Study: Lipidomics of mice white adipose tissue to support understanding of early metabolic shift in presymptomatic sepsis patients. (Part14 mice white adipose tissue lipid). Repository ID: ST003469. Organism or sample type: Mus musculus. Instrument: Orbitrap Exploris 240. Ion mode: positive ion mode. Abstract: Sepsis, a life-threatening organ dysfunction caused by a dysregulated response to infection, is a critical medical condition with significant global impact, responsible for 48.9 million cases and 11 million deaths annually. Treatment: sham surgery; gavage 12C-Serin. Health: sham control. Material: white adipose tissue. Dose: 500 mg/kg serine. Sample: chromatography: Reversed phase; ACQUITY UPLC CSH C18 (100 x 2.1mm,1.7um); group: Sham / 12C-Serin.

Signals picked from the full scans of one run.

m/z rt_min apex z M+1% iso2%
1160.233 9.83 2.4e5 - - -
1132.200 9.83 1.5e5 - - -
1104.170 9.85 5.8e5 1 108 104
1161.233 9.85 2.9e5 1 107 64
1134.199 9.87 1.6e5 - - -
1133.202 9.87 1.4e5 - - -
792.554 9.90 1.2e6 1 49 15
927.268 9.90 4.0e5 - - -
788.608 9.90 3.4e5 1 16 -
863.251 9.90 1.5e5 - - -
921.204 9.91 1.8e5 - - -
482.493 9.91 1.7e5 - - -
916.117 9.92 7.9e5 - - -
899.139 9.92 4.5e5 - - -
901.137 9.92 4.1e5 - - -
936.234 9.93 1.4e6 1 95 83
890.283 9.93 1.2e6 - - -
877.160 9.93 4.0e5 1 81 68
928.267 9.93 2.2e5 - - -
862.252 9.93 1.7e5 - - -
864.250 9.93 1.6e5 1 41 -
950.249 9.94 1.4e6 1 89 78
891.283 9.94 1.2e6 1 73 47
361.366 9.94 1.4e5 - - -
909.203 9.94 1.3e5 1 78 -
915.116 9.95 9.5e5 - - -
917.115 9.95 7.7e5 1 61 32
902.138 9.95 2.6e5 1 63 22
900.136 9.96 4.5e5 - - -
920.203 9.97 2.0e5 - - -
1072.234 9.99 1.6e5 1 97 79
837.620 9.99 1.5e5 - - -
658.541 10.00 1.4e5 - - -
1047.202 10.02 3.7e5 - - -
836.617 10.02 3.0e5 - - -
1100.266 10.02 2.2e5 1 108 109
603.439 10.03 7.0e5 - - -
815.214 10.03 2.3e5 1 80 67
584.516 10.03 1.8e5 1 19 -
587.465 10.05 1.2e6 1 38 8
